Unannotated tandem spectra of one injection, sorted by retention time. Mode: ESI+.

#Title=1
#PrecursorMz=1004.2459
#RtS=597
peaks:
167.0560 | 8
223.0625 | 9
225.0448 | 8
225.0592 | 7
285.0078 | 7
297.0823 | 5
299.0633 | 24
300.0647 | 15
301.0618 | 12
355.0694 | 43
356.0696 | 30
357.0689 | 28
358.0683 | 9
359.0319 | 21
360.0280 | 15
361.0274 | 12
362.0256 | 7
371.1024 | 26
372.1018 | 18
373.0986 | 22
374.0891 | 9
375.0782 | 6
429.0862 | 10
430.0886 | 13
431.0873 | 16
446.1233 | 7
447.1201 | 5
1004.2499 | 100
//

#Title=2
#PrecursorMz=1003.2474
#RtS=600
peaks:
167.0554 | 12
223.0638 | 16
285.0076 | 20
286.0077 | 7
297.0840 | 11
299.0616 | 39
300.0634 | 22
301.0572 | 18
303.0182 | 8
355.0687 | 87
356.0710 | 48
357.0656 | 35
358.0645 | 12
359.0269 | 38
360.0295 | 19
361.0276 | 21
371.1003 | 47
372.1023 | 21
373.0960 | 22
374.0837 | 11
429.0887 | 27
430.0872 | 19
431.0876 | 19
432.0887 | 7
445.1188 | 7
446.1222 | 9
447.1175 | 8
1003.2469 | 100
//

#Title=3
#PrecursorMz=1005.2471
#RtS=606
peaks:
223.0641 | 12
225.0463 | 7
298.0862 | 6
299.0600 | 18
300.0643 | 11
301.0562 | 13
304.0143 | 4
355.0717 | 21
356.0697 | 19
357.0664 | 26
358.0684 | 10
359.0258 | 8
360.0275 | 14
361.0243 | 12
362.0258 | 4
371.0989 | 13
372.0950 | 6
373.0992 | 11
374.0974 | 5
375.0875 | 5
429.0824 | 8
430.0891 | 10
431.0956 | 9
432.0990 | 4
447.1162 | 6
1003.1638 | 9
1003.2480 | 100
1005.2469 | 99
//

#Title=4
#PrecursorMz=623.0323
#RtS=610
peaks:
125.9928 | 3
204.9768 | 5
289.9443 | 8
290.9259 | 6
309.9429 | 3
311.9437 | 4
329.9590 | 6
331.9580 | 11
351.9606 | 12
353.9571 | 7
373.9708 | 4
393.9697 | 18
395.9609 | 3
413.9745 | 13
415.9713 | 16
455.9850 | 13
457.9844 | 4
475.9930 | 21
476.9954 | 5
477.9886 | 40
478.9937 | 5
519.9933 | 3
540.0052 | 100
541.0108 | 14
558.0167 | 25
559.0201 | 5
602.0213 | 3
623.0330 | 94
//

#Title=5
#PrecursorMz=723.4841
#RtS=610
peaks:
280.1310 | 2
372.1060 | 1
383.1445 | 2
437.1848 | 1
439.1932 | 2
439.2168 | 4
440.2170 | 1
469.2809 | 1
495.2641 | 30
496.2692 | 8
497.2635 | 1
515.2319 | 1
551.3271 | 28
552.3385 | 11
553.3370 | 3
601.2392 | 1
607.3913 | 21
608.4032 | 14
609.3613 | 2
609.3991 | 3
663.4502 | 12
664.4460 | 5
665.4841 | 2
685.3147 | 2
685.4346 | 100
686.4433 | 16
720.3685 | 1
721.5355 | 2
//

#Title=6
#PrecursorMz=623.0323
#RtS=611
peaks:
125.9929 | 5
269.9389 | 6
287.9515 | 7
289.9409 | 5
290.9301 | 5
291.9361 | 5
311.9452 | 5
331.9568 | 11
351.9619 | 8
352.9556 | 5
353.9671 | 5
371.9642 | 5
373.9596 | 5
393.9709 | 18
395.9639 | 5
413.9779 | 13
415.9708 | 13
416.9537 | 6
455.9897 | 21
457.9827 | 8
475.9969 | 20
477.9883 | 44
478.9990 | 4
540.0068 | 100
541.0002 | 9
558.0171 | 26
559.0257 | 5
623.0327 | 97
//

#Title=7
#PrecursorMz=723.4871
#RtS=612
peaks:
109.0798 | 1
187.0328 | 2
211.1477 | 2
272.1345 | 1
317.0612 | 2
323.1475 | 1
327.0668 | 1
383.1398 | 4
439.2036 | 6
440.2037 | 3
495.2644 | 45
496.2674 | 12
533.1268 | 1
551.2763 | 3
551.3265 | 44
552.3325 | 17
553.3306 | 4
607.3919 | 30
608.3914 | 14
609.4141 | 6
663.4548 | 15
664.4617 | 8
665.4661 | 3
685.4348 | 100
686.4419 | 29
686.8966 | 2
687.4288 | 2
703.4451 | 2
//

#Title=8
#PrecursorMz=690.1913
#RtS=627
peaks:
149.0464 | 12
167.0572 | 36
169.0520 | 14
225.0429 | 51
226.0456 | 20
227.0411 | 35
239.0933 | 53
240.0957 | 42
241.0915 | 44
242.0924 | 16
287.0054 | 19
299.0622 | 24
300.0645 | 16
301.0598 | 26
305.0150 | 13
343.0099 | 14
355.0654 | 23
356.0656 | 19
357.0654 | 48
358.0663 | 28
359.0281 | 55
360.0276 | 70
361.0259 | 100
362.0269 | 79
363.0240 | 39
420.9966 | 14
431.0865 | 38
432.0882 | 27
//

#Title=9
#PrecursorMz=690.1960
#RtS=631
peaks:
167.0575 | 66
168.0575 | 24
169.0542 | 19
225.0429 | 56
226.0421 | 29
227.0420 | 37
228.0437 | 17
239.0941 | 65
240.0960 | 38
241.0922 | 34
242.0974 | 17
299.0626 | 22
300.0615 | 24
301.0576 | 28
343.0125 | 20
355.0685 | 20
356.0701 | 42
357.0681 | 46
358.0677 | 30
359.0298 | 52
360.0277 | 62
361.0248 | 100
362.0276 | 56
363.0255 | 32
430.0904 | 17
431.0871 | 40
432.0849 | 32
433.0859 | 24
//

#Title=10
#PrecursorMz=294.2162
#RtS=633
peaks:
109.0406 | 4
123.0563 | 6
125.0712 | 19
126.0895 | 5
134.0974 | 9
136.1110 | 5
137.0726 | 31
163.1147 | 6
165.0008 | 5
165.0996 | 7
193.1317 | 5
196.1020 | 5
219.1468 | 4
221.1221 | 5
221.1635 | 13
222.1661 | 5
226.9619 | 4
237.1114 | 9
247.1414 | 29
249.1605 | 100
250.1569 | 14
292.1929 | 10
294.2130 | 32
//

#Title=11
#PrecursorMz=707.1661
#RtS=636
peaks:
223.0637 | 12
224.0605 | 6
225.0382 | 13
244.1241 | 5
282.2755 | 6
285.0155 | 10
287.0099 | 5
289.1459 | 6
299.0593 | 20
300.0656 | 8
303.0548 | 5
303.0906 | 6
305.0240 | 5
355.0658 | 10
356.0694 | 8
357.0702 | 26
358.0641 | 10
359.0211 | 7
361.0327 | 13
371.1082 | 7
374.0770 | 8
375.0808 | 6
381.2977 | 9
487.1518 | 5
705.1484 | 5
705.3489 | 11
705.4692 | 5
707.1731 | 100
//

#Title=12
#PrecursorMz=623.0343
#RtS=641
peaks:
168.0047 | 4
248.9832 | 4
265.9435 | 4
270.9822 | 5
288.9340 | 4
289.9465 | 6
290.9244 | 5
291.9356 | 5
329.9575 | 6
331.9566 | 13
351.9618 | 8
353.9582 | 4
373.9714 | 7
393.9692 | 17
413.9766 | 20
415.9750 | 15
455.9866 | 19
457.9843 | 5
475.9951 | 19
477.9910 | 45
478.9885 | 5
494.0020 | 4
540.0075 | 85
541.0057 | 12
558.0193 | 26
559.0327 | 5
621.4241 | 4
623.0308 | 100
//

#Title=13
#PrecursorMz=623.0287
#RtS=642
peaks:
168.0045 | 5
186.9650 | 5
245.9333 | 6
287.9470 | 6
289.9440 | 8
290.9341 | 6
291.9401 | 6
309.9525 | 6
329.9550 | 6
331.9582 | 18
333.9445 | 7
351.9652 | 12
353.9595 | 10
393.9737 | 20
395.9697 | 7
411.9820 | 6
413.9786 | 21
415.9712 | 12
455.9864 | 13
457.9842 | 8
475.9915 | 27
477.9908 | 60
478.9927 | 13
540.0081 | 99
541.0103 | 11
558.0148 | 34
559.0156 | 7
623.0367 | 100
//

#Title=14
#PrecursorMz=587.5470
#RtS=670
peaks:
110.0794 | 6
130.9997 | 6
132.9915 | 6
193.0355 | 5
200.0944 | 6
360.1439 | 5
587.5529 | 100
//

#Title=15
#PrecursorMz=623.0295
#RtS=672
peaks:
125.9935 | 7
165.0181 | 5
176.0619 | 5
266.9281 | 5
269.9389 | 10
287.9410 | 7
289.9435 | 9
329.9559 | 7
331.9539 | 20
333.9449 | 7
351.9563 | 11
353.9617 | 7
393.9696 | 27
395.9661 | 16
413.9731 | 13
414.9576 | 8
415.9674 | 15
433.9734 | 5
455.9897 | 26
457.9865 | 7
475.9884 | 24
477.9907 | 32
494.0095 | 6
519.9963 | 5
540.0043 | 100
541.0139 | 9
558.0179 | 31
623.0339 | 100
//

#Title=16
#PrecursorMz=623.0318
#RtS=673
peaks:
208.9612 | 10
247.9274 | 7
267.9400 | 6
269.9323 | 6
274.9318 | 7
287.9501 | 10
289.9512 | 6
290.9247 | 7
329.9565 | 8
331.9593 | 14
333.9486 | 6
349.9675 | 6
351.9560 | 8
373.9665 | 7
393.9673 | 33
411.9791 | 8
413.9767 | 15
414.9507 | 6
415.9669 | 13
455.9892 | 14
475.9919 | 21
476.9996 | 6
477.9919 | 37
540.0073 | 100
541.0067 | 15
558.0164 | 26
621.3445 | 6
623.0345 | 86
//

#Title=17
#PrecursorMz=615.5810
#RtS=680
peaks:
205.1131 | 4
209.0902 | 4
285.1139 | 4
294.9673 | 4
452.1056 | 4
487.2530 | 5
559.5202 | 9
613.4194 | 4
615.5833 | 100
//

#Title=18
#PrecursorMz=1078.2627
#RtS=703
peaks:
223.0658 | 12
239.0986 | 12
285.0099 | 17
286.0040 | 17
287.0126 | 10
297.0819 | 13
299.0575 | 48
300.0603 | 18
301.0564 | 18
302.0645 | 10
355.0692 | 81
356.0707 | 60
357.0674 | 47
358.0677 | 15
359.0277 | 28
359.0672 | 10
360.0239 | 48
361.0262 | 20
371.0978 | 67
372.1023 | 29
373.0967 | 39
374.0882 | 31
429.0901 | 33
430.0860 | 25
431.0904 | 26
445.1205 | 17
447.1105 | 17
1078.2622 | 100
//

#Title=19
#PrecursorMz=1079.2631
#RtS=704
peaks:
223.0684 | 14
224.0679 | 8
299.0579 | 11
300.0662 | 10
301.0578 | 16
355.0701 | 57
356.0677 | 45
357.0663 | 48
358.0641 | 10
359.0251 | 20
359.0710 | 14
360.0238 | 18
361.0229 | 17
362.0381 | 8
371.1006 | 22
372.0972 | 13
373.0875 | 19
374.1018 | 12
375.0888 | 12
429.0880 | 22
430.0915 | 11
431.0906 | 22
432.0890 | 9
433.0947 | 9
447.1083 | 9
504.1043 | 8
1077.2693 | 100
1079.2704 | 87
//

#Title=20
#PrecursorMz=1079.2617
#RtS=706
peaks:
223.0648 | 20
224.0658 | 11
285.0156 | 11
286.0053 | 8
299.0626 | 26
300.0692 | 8
301.0602 | 13
355.0657 | 56
356.0675 | 30
357.0682 | 60
358.0626 | 18
359.0277 | 17
359.0639 | 15
360.0096 | 8
361.0303 | 9
371.0987 | 17
372.1041 | 19
373.1002 | 27
374.1000 | 14
429.0981 | 19
430.0794 | 9
431.0885 | 16
432.0888 | 9
445.1204 | 14
447.1166 | 12
506.1067 | 9
1077.2712 | 71
1079.2605 | 100
//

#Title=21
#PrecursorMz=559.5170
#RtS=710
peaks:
131.0117 | 6
154.9747 | 6
176.0673 | 9
193.0824 | 6
229.1542 | 6
251.0211 | 8
342.0861 | 6
405.2010 | 6
409.0419 | 6
557.4323 | 5
559.5128 | 100
//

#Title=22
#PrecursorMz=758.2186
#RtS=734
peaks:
167.0563 | 54
168.0561 | 8
221.0869 | 7
225.0427 | 38
239.0936 | 51
240.0956 | 15
241.0908 | 6
281.0548 | 11
285.0092 | 9
299.0591 | 100
300.0599 | 30
301.0643 | 9
341.0170 | 6
344.9752 | 14
355.0668 | 26
356.0731 | 8
359.0276 | 60
360.0288 | 20
361.0273 | 8
362.0297 | 6
373.0773 | 7
415.0348 | 37
416.0379 | 14
417.0431 | 5
429.0907 | 15
430.0855 | 8
503.1005 | 7
504.1042 | 8
//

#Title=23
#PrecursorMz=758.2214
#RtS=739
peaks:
149.0463 | 11
167.0565 | 45
169.0549 | 6
221.0842 | 7
225.0422 | 33
226.0406 | 8
239.0950 | 43
240.0926 | 8
241.0900 | 6
281.0513 | 12
285.0071 | 7
299.0612 | 100
300.0628 | 25
301.0584 | 15
341.0175 | 7
344.9747 | 10
355.0672 | 32
356.0719 | 14
357.0652 | 8
359.0266 | 61
360.0259 | 17
361.0251 | 14
415.0355 | 31
416.0320 | 8
417.0303 | 8
429.0890 | 15
503.1033 | 12
504.1068 | 6
//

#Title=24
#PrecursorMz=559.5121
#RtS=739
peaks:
123.0808 | 5
176.0585 | 7
205.0414 | 7
279.1204 | 5
283.0332 | 5
309.9972 | 5
315.1926 | 6
512.1688 | 5
515.1971 | 6
559.5121 | 100
//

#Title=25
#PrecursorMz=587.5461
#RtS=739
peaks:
133.0892 | 5
171.0195 | 7
176.0657 | 8
197.1273 | 6
214.9944 | 6
473.2090 | 6
530.4584 | 6
585.5143 | 6
587.5485 | 100
//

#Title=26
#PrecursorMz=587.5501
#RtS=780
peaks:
125.1011 | 3
162.0553 | 4
173.0957 | 3
176.0535 | 4
237.1249 | 3
518.9839 | 3
571.2286 | 3
587.5524 | 100
//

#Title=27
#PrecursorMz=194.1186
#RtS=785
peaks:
105.0786 | 6
107.0508 | 59
108.0688 | 4
111.0945 | 6
118.0675 | 5
125.0912 | 6
127.1015 | 4
134.0735 | 13
135.0453 | 100
135.1173 | 4
136.0514 | 26
136.0901 | 8
136.1116 | 4
137.0564 | 4
150.0895 | 4
162.1024 | 7
175.0883 | 6
177.0656 | 4
190.9458 | 5
192.0744 | 6
194.1183 | 7
//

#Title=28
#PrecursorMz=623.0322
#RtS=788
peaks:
125.9926 | 4
204.9754 | 5
245.9357 | 3
269.9344 | 5
287.9506 | 6
289.9445 | 7
290.9304 | 4
331.9527 | 13
333.9473 | 5
351.9597 | 7
352.9559 | 3
353.9540 | 4
373.9621 | 4
391.9726 | 3
393.9673 | 20
394.9665 | 3
413.9759 | 19
415.9717 | 12
455.9868 | 19
457.9845 | 8
475.9940 | 20
477.9881 | 45
478.9807 | 5
540.0068 | 91
541.0118 | 10
558.0171 | 34
559.0198 | 4
623.0317 | 100
//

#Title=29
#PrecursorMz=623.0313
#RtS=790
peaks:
204.9733 | 4
245.9361 | 4
269.9321 | 3
287.9430 | 3
289.9424 | 7
291.9373 | 6
292.9203 | 5
329.9543 | 4
331.9575 | 8
349.9657 | 3
351.9565 | 8
353.9561 | 4
371.9675 | 4
373.9633 | 4
393.9712 | 23
395.9683 | 6
413.9774 | 14
415.9719 | 17
455.9865 | 21
457.9833 | 7
475.9940 | 24
477.9888 | 36
478.9843 | 5
540.0065 | 100
541.0100 | 11
558.0172 | 35
559.0185 | 4
623.0330 | 99
//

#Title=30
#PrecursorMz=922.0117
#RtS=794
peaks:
98.0884 | 8
120.0838 | 5
189.0931 | 5
333.1582 | 6
370.2283 | 6
437.2248 | 5
525.1171 | 6
537.1886 | 6
570.2581 | 6
577.2255 | 5
606.8239 | 6
622.0300 | 18
629.6583 | 8
634.1996 | 7
641.4680 | 5
643.0847 | 6
666.4669 | 6
666.8425 | 6
670.3699 | 6
686.3878 | 6
692.2472 | 5
717.6431 | 6
744.8089 | 5
754.1511 | 6
790.2612 | 6
867.8564 | 9
892.3970 | 6
922.0154 | 100
//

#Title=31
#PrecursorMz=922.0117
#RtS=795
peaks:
146.0471 | 6
167.0370 | 6
185.1024 | 5
196.1160 | 5
204.0872 | 7
210.0522 | 5
274.0828 | 6
282.1355 | 5
292.1077 | 5
312.1288 | 5
344.1754 | 6
366.1505 | 5
488.2950 | 6
553.3928 | 5
562.2818 | 5
622.0253 | 16
674.1969 | 5
679.5022 | 6
683.8062 | 5
706.0015 | 5
710.2042 | 6
779.2719 | 5
803.5000 | 5
865.2701 | 5
922.0172 | 100
//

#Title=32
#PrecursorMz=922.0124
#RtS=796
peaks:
127.0871 | 9
165.0707 | 6
186.1174 | 5
210.0800 | 5
229.1606 | 8
230.1136 | 5
235.1258 | 5
249.1040 | 5
256.0835 | 8
274.0898 | 5
277.1033 | 6
310.1060 | 6
350.8822 | 5
485.5186 | 5
556.0004 | 6
562.6122 | 5
571.9492 | 6
596.3082 | 7
619.4018 | 5
622.0263 | 19
635.0491 | 5
680.6859 | 6
687.0802 | 7
705.9891 | 5
731.9525 | 6
760.2737 | 5
762.8417 | 5
922.0079 | 100
//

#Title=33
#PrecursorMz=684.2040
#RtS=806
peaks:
115.0403 | 5
130.0531 | 5
135.0042 | 4
158.0121 | 4
168.0592 | 6
181.0589 | 5
183.1503 | 4
212.0935 | 4
225.0429 | 13
229.1487 | 5
233.1248 | 5
239.0938 | 5
299.0662 | 10
300.9485 | 4
301.0587 | 4
335.9001 | 5
356.0713 | 6
358.9974 | 6
359.0311 | 12
361.0439 | 4
429.0764 | 5
430.0858 | 9
456.0024 | 4
457.9467 | 4
522.9569 | 4
562.0140 | 4
622.0267 | 100
623.0332 | 17
//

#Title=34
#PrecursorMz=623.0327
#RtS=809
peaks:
269.9352 | 4
287.9464 | 6
289.9416 | 6
291.9390 | 4
329.9578 | 4
331.9536 | 10
333.9503 | 4
349.9669 | 4
351.9579 | 8
353.9601 | 4
373.9648 | 5
393.9699 | 22
395.9648 | 4
413.9780 | 15
415.9714 | 14
455.9882 | 19
457.9814 | 7
475.9928 | 21
477.9897 | 42
478.9965 | 4
540.0062 | 100
541.0126 | 13
558.0166 | 35
559.0151 | 4
623.0319 | 93
//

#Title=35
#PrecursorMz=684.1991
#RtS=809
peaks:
120.0696 | 5
135.0044 | 4
141.1027 | 4
147.0758 | 5
155.1205 | 4
167.0539 | 11
185.0907 | 4
211.1418 | 5
239.0884 | 5
256.0978 | 4
277.1121 | 4
299.0529 | 4
331.9535 | 4
355.0705 | 12
359.0315 | 10
361.0236 | 5
421.1378 | 5
429.0687 | 4
438.1679 | 5
477.9958 | 4
519.4510 | 6
534.7983 | 4
554.9024 | 4
580.1071 | 4
622.0294 | 100
623.0214 | 16
634.8013 | 5
639.5471 | 4
//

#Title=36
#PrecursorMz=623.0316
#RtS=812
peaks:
125.9926 | 4
269.9382 | 4
287.9512 | 4
289.9436 | 7
311.9460 | 4
329.9589 | 4
331.9529 | 12
351.9612 | 8
353.9582 | 7
354.9380 | 4
373.9645 | 5
393.9696 | 23
395.9630 | 4
413.9774 | 15
415.9720 | 13
455.9879 | 20
457.9842 | 6
475.9935 | 25
477.9877 | 38
478.9857 | 4
540.0059 | 94
541.0054 | 13
558.0173 | 31
623.0322 | 100
//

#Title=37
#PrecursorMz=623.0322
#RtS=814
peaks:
269.9363 | 4
287.9469 | 6
289.9422 | 8
291.9383 | 4
331.9534 | 11
333.9485 | 4
351.9595 | 8
353.9556 | 4
373.9616 | 4
393.9723 | 22
395.9696 | 4
413.9762 | 15
415.9744 | 11
455.9857 | 16
457.9828 | 7
475.9916 | 22
477.9890 | 40
478.9846 | 5
540.0056 | 100
541.0081 | 10
558.0160 | 28
559.0168 | 4
623.0322 | 94
//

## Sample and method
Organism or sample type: Staphylococcus aureus
MS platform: maXis
Study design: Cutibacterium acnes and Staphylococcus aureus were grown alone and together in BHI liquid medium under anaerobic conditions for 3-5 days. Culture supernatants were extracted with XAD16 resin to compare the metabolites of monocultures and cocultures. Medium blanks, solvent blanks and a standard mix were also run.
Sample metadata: medium: BHI liquid medium; treatment: monoculture; setting: anaerobic culture; method: C18 reversed phase, ESI positive, maXis Q-TOF; strain: JE2; material: culture supernatant XAD16 extract
Data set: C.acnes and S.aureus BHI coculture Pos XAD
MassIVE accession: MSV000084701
